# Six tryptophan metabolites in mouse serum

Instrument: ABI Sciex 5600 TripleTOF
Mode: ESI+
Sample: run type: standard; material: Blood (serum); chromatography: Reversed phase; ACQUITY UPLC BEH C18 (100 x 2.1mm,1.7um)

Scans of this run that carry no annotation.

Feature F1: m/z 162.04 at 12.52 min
116.0712 62.8%
88.0745 4.8%
73.0277 100.0%
70.0632 20.6%

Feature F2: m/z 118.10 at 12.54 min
103.0614 3.0%
89.9421 8.1%
76.9346 8.1%
76.9300 3.9%
72.9371 54.0%
71.9278 23.3%
61.9301 4.3%
59.9292 11.0%
59.0721 23.5%
58.0645 100.0%
55.9338 19.3%

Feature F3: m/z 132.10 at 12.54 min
113.9578 18.0%
103.9558 17.2%
89.9409 20.0%
73.9366 40.2%
72.9345 65.2%
71.9271 27.3%
62.9284 100.0%
61.9272 19.9%
56.9324 28.6%
55.9319 15.7%

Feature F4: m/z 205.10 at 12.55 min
177.0870 11.5%
158.9325 10.9%
149.0222 100.0%
128.0591 9.8%
123.0799 9.6%
91.0507 8.2%
67.0567 14.1%
55.9325 12.9%

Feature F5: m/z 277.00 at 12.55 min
235.1676 100.0%
199.0359 19.0%
179.1061 18.4%
177.0870 4.5%
174.9604 17.8%
161.0975 21.3%
159.1153 12.7%
57.0677 12.7%

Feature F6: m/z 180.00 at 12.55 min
120.0807 100.0%

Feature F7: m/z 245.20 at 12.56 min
203.8648 100.0%
199.1096 48.2%
181.1771 57.5%
165.0659 11.0%
164.1468 43.8%
95.0882 25.0%
81.0682 69.2%

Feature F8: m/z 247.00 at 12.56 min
229.2400 26.7%
201.0443 100.0%

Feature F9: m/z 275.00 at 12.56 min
229.1203 78.5%
160.9802 65.8%
133.9305 100.0%
109.1016 18.1%

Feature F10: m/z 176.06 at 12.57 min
161.0812 100.0%

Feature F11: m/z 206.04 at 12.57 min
147.0798 100.0%

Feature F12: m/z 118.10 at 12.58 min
89.9384 7.6%
76.9322 18.1%
72.9364 38.0%
71.9274 12.7%
61.9286 5.3%
59.9305 13.5%
59.0724 20.9%
58.0642 100.0%
55.9337 10.9%

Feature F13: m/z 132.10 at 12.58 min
103.9546 30.0%
73.9357 36.3%
72.9359 46.7%
72.9260 21.5%
71.9265 16.0%
62.9287 100.0%
61.9275 14.9%
55.9330 6.3%

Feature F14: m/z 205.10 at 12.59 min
149.0568 29.3%
149.0206 58.7%
141.0695 14.3%
128.0622 40.8%
123.0790 100.0%
117.9590 39.2%

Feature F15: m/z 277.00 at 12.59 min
259.1736 7.9%
259.1089 11.9%
235.1650 100.0%
179.1161 13.2%
173.1260 6.5%
144.0967 8.9%
93.0707 9.5%
57.0709 14.9%

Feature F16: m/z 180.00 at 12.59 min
108.0826 100.0%
73.0253 30.8%

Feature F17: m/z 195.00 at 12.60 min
167.0701 39.8%
163.0705 34.3%
149.0576 47.9%
139.0435 7.3%
137.0927 14.4%
136.0487 19.2%
135.0789 52.5%
123.0845 4.6%
121.0256 100.0%
95.0467 63.2%
93.0360 27.7%
91.0560 15.7%
77.0390 39.6%
67.0521 6.7%
65.0366 13.2%

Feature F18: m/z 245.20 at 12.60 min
227.1873 51.2%
216.8873 100.0%
209.1664 98.2%
91.0547 16.2%

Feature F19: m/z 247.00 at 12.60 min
124.0817 100.0%
57.0715 29.1%

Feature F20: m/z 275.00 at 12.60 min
215.8683 100.0%
151.1095 83.6%

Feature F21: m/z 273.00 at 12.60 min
237.2106 61.2%
228.1969 100.0%
175.1470 70.1%
147.0815 32.1%
81.0675 35.7%
58.0681 20.2%

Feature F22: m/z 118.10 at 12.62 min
89.9382 12.1%
76.9322 11.7%
72.9365 51.1%
71.9319 3.9%
71.9280 13.8%
61.9264 13.8%
59.9294 8.0%
59.0722 35.9%
58.0648 100.0%
56.9400 3.5%
55.9329 13.9%

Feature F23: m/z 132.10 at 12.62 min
103.9575 27.5%
90.9404 20.3%
73.9371 29.0%
72.9379 34.8%
72.9289 6.1%
71.9268 24.1%
62.9278 100.0%
55.9318 10.6%

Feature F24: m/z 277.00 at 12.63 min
235.1741 100.0%
145.0943 15.7%
129.0741 7.4%
67.0540 5.3%

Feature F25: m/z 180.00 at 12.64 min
180.1012 100.0%

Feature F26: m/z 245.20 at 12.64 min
227.1880 100.0%
216.8854 12.2%
209.1700 12.0%
185.8806 45.2%
181.1812 33.5%
67.0523 13.6%
55.0525 12.3%

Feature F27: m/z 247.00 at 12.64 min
149.1279 100.0%
121.0978 22.5%

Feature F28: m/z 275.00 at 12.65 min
257.2668 100.0%
257.2227 75.0%
81.0677 14.0%

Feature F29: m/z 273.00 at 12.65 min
228.1967 100.0%
175.1462 21.9%
86.0975 30.7%
69.0686 27.5%

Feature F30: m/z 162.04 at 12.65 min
146.0916 26.2%
144.0661 18.6%
116.0741 11.1%
116.0683 37.3%
73.0283 100.0%
70.0704 10.4%
70.0625 6.9%
57.9335 3.1%

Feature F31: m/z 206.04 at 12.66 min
188.1213 100.0%

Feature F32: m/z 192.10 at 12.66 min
120.0821 100.0%

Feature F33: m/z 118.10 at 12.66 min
100.9322 4.9%
89.9383 10.4%
86.0946 3.4%
76.9324 18.5%
72.9364 43.8%
71.9303 16.1%
61.9270 7.2%
59.9291 16.8%
59.0728 33.5%
58.0645 100.0%
57.9346 3.8%
55.9344 9.6%

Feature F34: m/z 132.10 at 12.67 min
113.9575 12.8%
103.9567 12.2%
103.9481 12.2%
102.9510 12.1%
90.9389 11.4%
90.9039 22.8%
73.9378 27.7%
72.9388 30.6%
71.9276 20.3%
62.9279 100.0%

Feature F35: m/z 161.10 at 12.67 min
161.0966 70.0%
146.1082 33.3%
146.0820 100.0%
133.0986 31.8%
133.0692 21.2%
133.0649 42.4%
121.1036 10.1%
119.0864 30.1%
117.0687 19.9%
115.9564 19.8%
115.0568 19.7%
105.0715 28.3%
104.0618 37.5%
96.9581 9.1%
91.0506 26.3%
74.9398 23.9%
74.9313 23.9%
72.9383 23.6%
65.0382 22.2%
55.9344 13.8%

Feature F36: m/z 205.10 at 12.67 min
187.1120 30.4%
149.0272 40.7%
149.0223 61.0%
144.0942 100.0%
142.9755 13.3%
123.0778 98.6%
107.0463 23.0%
93.0706 85.7%

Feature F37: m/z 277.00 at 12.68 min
235.1690 46.1%
217.1157 66.4%
179.1044 20.1%
123.0469 100.0%
119.0872 65.6%

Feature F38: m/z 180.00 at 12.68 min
92.0575 100.0%
73.0282 44.5%

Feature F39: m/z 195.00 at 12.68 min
177.0859 8.7%
167.0680 100.0%
165.0685 8.4%
163.0836 12.5%
163.0691 14.6%
159.1157 4.1%
149.0651 16.0%
149.0549 24.0%
137.1018 19.2%
123.0762 21.8%
121.0633 23.4%
121.0290 80.6%
108.0535 6.8%
95.0485 36.7%
93.0293 35.5%
77.0360 17.2%
65.0396 10.6%
57.0700 7.4%
51.0237 7.0%

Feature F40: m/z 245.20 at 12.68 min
227.1819 65.3%
216.8880 100.0%
203.8480 97.0%
133.0977 19.6%
55.0522 25.2%
